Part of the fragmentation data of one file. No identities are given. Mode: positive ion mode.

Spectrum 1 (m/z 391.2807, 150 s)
>25%: 149.0571; 260.7078; 278.9707 | 5-25%: 167.1239; 262.2836; 323.0110; 344.9763; 373.1407; 374.2067

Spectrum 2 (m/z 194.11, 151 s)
>25%: 152.9835; 175.0595; 176.1686; 177.0472 | 5-25%: 119.1091; 133.1354; 135.1190; 152.1207; 165.1273; 173.0284

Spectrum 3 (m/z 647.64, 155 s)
>25%: 310.3837; 338.3666; 628.9432 | 5-25%: 471.0386; 558.8152; 578.9735; 600.8844; 601.8635; 630.1216 | <5%: 392.4268

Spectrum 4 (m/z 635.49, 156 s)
>25%: 298.2767; 498.8850; 566.8799; 588.7831; 616.3907; 617.1786; 625.6377 | 5-25%: 392.4511; 568.0000; 618.2148

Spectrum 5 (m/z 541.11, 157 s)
>25%: 521.7562; 522.9772 | 5-25%: 468.0556; 468.7265; 471.9208; 472.9019; 482.3417; 493.9169; 494.9116; 531.5331

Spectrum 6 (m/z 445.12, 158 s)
>25%: 376.9899; 427.1029; 429.0429 | 5-25%: 308.9111; 341.1197; 376.3081; 398.9554; 411.4977; 425.9054; 443.5392

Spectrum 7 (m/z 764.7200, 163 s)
>25%: 628.7214; 695.9693; 696.9611; 717.8407; 718.8680; 745.8167; 746.8403 | 5-25%: 427.3767; 699.6805; 728.0262

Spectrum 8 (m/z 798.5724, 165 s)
>25%: 408.2416; 413.4846; 460.4570; 662.8346; 729.7120; 730.6638; 751.9376; 752.9578; 779.9270; 780.8766

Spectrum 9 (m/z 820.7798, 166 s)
>25%: 684.8718; 715.6523; 751.7871; 752.7493; 755.8616; 773.8732; 774.7299; 785.1483; 801.7643; 802.9227

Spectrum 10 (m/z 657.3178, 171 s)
>25%: 315.1568; 638.3370; 639.4604; 640.3314 | 5-25%: 320.3558; 509.2613; 543.5345; 611.8479; 628.1359; 647.8317

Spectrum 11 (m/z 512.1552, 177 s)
>25%: 331.1277; 349.2335; 365.1581; 464.9715; 466.0446; 467.0986; 493.1944; 494.1392; 495.0297; 502.1746

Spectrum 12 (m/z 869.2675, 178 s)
>25%: 527.1962; 528.2548 | 5-25%: 529.2503; 824.0642; 824.8531; 834.6740; 851.7203; 852.4109; 853.0181; 853.8943

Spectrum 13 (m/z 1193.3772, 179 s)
>25%: 789.6578; 908.9998; 1008.4819; 1012.4705; 1034.9622; 1049.1425; 1126.1637; 1147.0323; 1160.8167; 1174.3489

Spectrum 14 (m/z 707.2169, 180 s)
>25%: 365.2025; 366.2068; 464.9506 | 5-25%: 662.8276; 664.1910; 665.1904; 690.4011; 691.3820; 692.3542; 699.0613

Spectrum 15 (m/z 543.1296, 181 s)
>25%: 365.2199; 413.4103; 526.3439; 527.3904; 528.4047 | 5-25%: 500.4351; 507.8229; 534.7083; 535.6782; 536.5251

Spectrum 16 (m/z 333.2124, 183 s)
>25%: 314.3093; 315.2630; 316.3754 | 5-25%: 235.2052; 275.3038; 290.2163; 297.1139; 304.2420; 305.3304; 306.3373

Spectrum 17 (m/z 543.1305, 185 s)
>25%: 200.1477; 524.3882; 525.3365; 526.3768; 533.0684 | 5-25%: 365.2098; 371.1617; 483.3562; 523.4537; 534.1366

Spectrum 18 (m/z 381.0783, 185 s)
>25%: 219.0258; 362.1730; 363.1972 | 5-25%: 278.2913; 293.2514; 320.3658; 335.2996; 336.2285; 337.3462; 364.2678

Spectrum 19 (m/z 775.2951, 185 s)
>25%: 271.3059; 517.5314; 523.0328; 527.2552; 545.4928; 606.9728; 715.2083; 756.5812; 757.5387; 758.3816

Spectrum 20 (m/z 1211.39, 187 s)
>25%: 888.3892; 916.0706; 957.9469; 1013.3643; 1084.0432; 1138.3125; 1156.1340; 1166.2988; 1178.0387; 1194.6740

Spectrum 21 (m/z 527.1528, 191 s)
>25%: 347.1886; 365.1663; 467.1712; 509.1042 | 5-25%: 305.1678; 348.2167; 366.1873; 468.1781; 510.2312 | <5%: 407.1958

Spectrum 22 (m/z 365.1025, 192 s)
>25%: 203.1308; 305.1257; 347.1016 | 5-25%: 185.1949; 247.9943; 277.1168; 297.1077; 306.1887; 346.0357; 348.1887

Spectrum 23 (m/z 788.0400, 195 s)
>25%: 445.2143; 527.1305; 769.0984; 770.2781; 772.7500 | 5-25%: 625.1385; 667.1972; 689.3083; 740.9680; 771.5642

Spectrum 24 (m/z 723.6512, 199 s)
>25%: 449.1193; 586.7250; 654.8210; 676.8818; 677.9723; 704.8196; 705.7140 | 5-25%: 655.9004; 674.9216; 675.9387

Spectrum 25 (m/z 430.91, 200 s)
>25%: 362.8560; 413.2635 | 5-25%: 227.0361; 294.8875; 342.0785; 343.0963; 384.0316; 385.0090; 397.4342; 412.3757

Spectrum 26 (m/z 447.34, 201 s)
>25%: 379.0899; 413.4591; 428.2553; 429.3123; 430.1415; 431.0402 | 5-25%: 311.0800; 378.2446; 380.0052; 401.9929

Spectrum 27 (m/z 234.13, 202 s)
>25%: 99.0709; 101.1248; 117.0652; 165.0919; 179.2110; 187.0300; 215.2380 | 5-25%: 83.0151; 190.1612; 217.0366

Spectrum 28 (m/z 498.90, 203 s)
>25%: 362.8112; 430.8306; 452.9588; 481.0513 | 5-25%: 226.9517; 451.9412; 479.4985; 480.2652 | <5%: 411.1593

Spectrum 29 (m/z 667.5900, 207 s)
>25%: 493.0829; 530.9696; 575.9901; 599.0946; 599.9774; 620.8607; 621.9658; 648.2695; 648.9372; 649.7721

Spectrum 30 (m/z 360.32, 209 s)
>25%: 271.1083; 291.0501; 293.1055; 313.1114; 315.0870; 341.1584; 342.1652; 343.1514 | 5-25%: 201.1268; 287.1060

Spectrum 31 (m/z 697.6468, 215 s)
>25%: 560.9410; 650.8456; 651.8698; 679.0260; 680.0110 | 5-25%: 560.2165; 628.2935; 629.0385; 673.6262; 680.8752

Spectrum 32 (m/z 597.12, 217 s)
>25%: 460.9699; 515.3345; 528.0685; 529.0131; 549.9210; 550.9576; 578.2081; 579.0762; 580.0826 | 5-25%: 434.4017

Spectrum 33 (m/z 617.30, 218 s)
>25%: 480.7666; 547.9684; 548.8815; 569.9404; 570.9010; 571.9171; 597.9404; 598.8532; 599.8962 | 5-25%: 549.8533

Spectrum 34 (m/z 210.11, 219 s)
>25%: 191.1332; 192.1801; 193.0356 | 5-25%: 93.1234; 139.1310; 141.0816; 149.1148; 151.1662; 165.1549; 169.0546

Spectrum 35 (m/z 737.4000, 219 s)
>25%: 600.7318; 668.7811; 690.7520; 718.7041; 719.6572 | 5-25%: 399.4487; 648.7915; 651.7400; 691.9895; 713.7106

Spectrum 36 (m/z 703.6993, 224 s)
>25%: 338.3912; 430.9309; 566.8335; 634.8075; 656.8098; 657.7902; 685.0120; 685.9819 | 5-25%: 635.9332; 686.9963

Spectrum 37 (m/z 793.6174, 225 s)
>25%: 408.0991; 455.4688; 456.4112; 747.8813; 748.9880; 775.8027; 776.8635 | 5-25%: 266.2198; 725.6661; 771.2590

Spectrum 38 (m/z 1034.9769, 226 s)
>25%: 693.2039; 711.3745; 855.8337; 897.9022; 930.1932; 987.9426; 988.5847; 1000.9685; 1015.3881; 1024.9087

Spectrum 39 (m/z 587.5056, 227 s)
>25%: 518.8547; 540.9261; 541.9436; 568.9812; 570.0039 | 5-25%: 519.9515; 540.0475; 558.8463; 564.1464; 568.0325

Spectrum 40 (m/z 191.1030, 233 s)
>25%: 172.0470; 173.1306 | 5-25%: 101.1331; 108.0545; 129.0199; 145.0768; 146.0761; 148.1493; 150.1492; 174.0921

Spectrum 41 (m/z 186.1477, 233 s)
>25%: 169.0390 | 5-25%: 149.1521; 151.1965; 167.1218

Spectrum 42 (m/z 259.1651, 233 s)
>25%: 135.1082; 175.2243; 213.1883; 215.1362; 239.0644; 240.2525; 241.1602 | 5-25%: 149.0100; 214.1867; 242.1922

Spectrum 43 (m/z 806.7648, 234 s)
>25%: 760.0131; 787.3352; 788.3262; 789.2715 | 5-25%: 493.0507; 677.3601; 756.4924; 758.3983; 760.8789; 771.5178

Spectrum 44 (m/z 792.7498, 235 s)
>25%: 509.3611; 538.1476; 539.0635; 629.2406; 671.4076; 731.2777; 771.4711; 772.4540; 773.3131; 789.5291

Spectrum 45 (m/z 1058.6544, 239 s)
>25%: 463.3151; 594.4679; 707.4916; 708.5476; 742.5410; 814.5448; 815.5182; 945.6195 | 5-25%: 946.6420; 986.7166

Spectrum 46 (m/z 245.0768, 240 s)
>25%: 199.1619; 226.1981; 227.1718 | 5-25%: 134.9963; 157.1139; 171.0470; 173.1689; 176.0101; 177.0394; 224.9136

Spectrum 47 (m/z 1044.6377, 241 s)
>25%: 463.4090; 707.5079; 800.4960; 801.4418; 931.8094; 972.8585 | 5-25%: 464.5009; 708.5599; 728.3118; 1026.6046

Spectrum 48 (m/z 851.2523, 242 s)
>25%: 689.2336; 690.1753; 731.3526; 804.9237; 833.0988; 834.2080 | 5-25%: 671.3846; 761.7292; 782.4049; 828.7172

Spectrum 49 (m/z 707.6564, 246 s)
>25%: 570.8031; 571.9413; 572.7329; 638.9700; 660.8656; 661.8318; 688.8272; 689.8469 | 5-25%: 690.6512; 691.4194

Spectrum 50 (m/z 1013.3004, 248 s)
>25%: 851.2742; 852.2836 | 5-25%: 689.2716 | <5%: 527.3192; 690.4182

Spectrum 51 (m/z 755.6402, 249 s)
>25%: 618.7582; 686.8383; 688.0621; 708.7274; 709.9641; 737.1342 | 5-25%: 619.7881; 670.8650; 721.0818; 738.2786

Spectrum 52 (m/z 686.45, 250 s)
>25%: 408.1437; 429.1829; 430.0889; 619.0472; 638.8025; 639.9421; 640.9682; 667.0405; 667.8663; 668.8094

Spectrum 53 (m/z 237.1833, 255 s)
>25%: 201.2004; 219.1312 | 5-25%: 159.1537; 180.2088 | <5%: 178.9476; 191.1655; 217.1614

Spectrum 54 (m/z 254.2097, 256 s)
>25%: 207.1488; 209.1815; 235.1006; 236.1851; 237.1857 | 5-25%: 185.0510; 195.1711; 208.1711; 211.0218; 225.1842

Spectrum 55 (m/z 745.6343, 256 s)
>25%: 608.8085; 676.7792; 698.8140; 699.9069; 726.8361; 727.7604 | 5-25%: 472.9118; 609.5797; 677.9389; 681.0322

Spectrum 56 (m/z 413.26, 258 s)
>25%: 301.1641; 345.0446; 395.3068 | 5-25%: 189.1330; 191.1355; 277.1547; 302.2596; 353.3437; 366.9695; 394.1300

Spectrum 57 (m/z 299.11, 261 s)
>25%: 211.0791; 225.1071; 271.1083; 281.1016 | 5-25%: 213.1256; 226.1507; 231.1344; 253.0754; 272.1698; 280.1310

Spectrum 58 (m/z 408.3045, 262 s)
>25%: 221.2057; 250.2318; 266.2127; 340.0762; 341.0545; 349.2172; 362.2926; 389.1209; 390.1451; 391.1034

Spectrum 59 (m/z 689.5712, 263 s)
>25%: 527.2655; 621.0084; 641.9234; 642.8713; 643.8575; 666.1561; 670.0649; 670.9260; 671.8654 | 5-25%: 665.3604

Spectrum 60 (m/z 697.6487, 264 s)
>25%: 558.3658; 559.0128; 626.8787; 627.8781; 648.8491; 649.8371; 672.5772; 676.9348; 677.7776; 679.3308

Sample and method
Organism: Bacillus
MS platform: LTQ FT
Preparation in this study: Bacterial colonies on agar sampled directly by nanospray desorption electrospray ionisation (nanoDESI) MS/MS on an LTQ FT instrument.
Study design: Bacterial colonies of many Bacillus and Pseudomonas strains were analysed by nanoDESI MS/MS to build a molecular network of their metabolites. The design compares strains across two genera without treatments.
Run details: material: bacterial colony; method: nanoDESI LTQ FT
Data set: MS/MS networking guided analysis of molecule and gene cluster families - Figure 1
Accession: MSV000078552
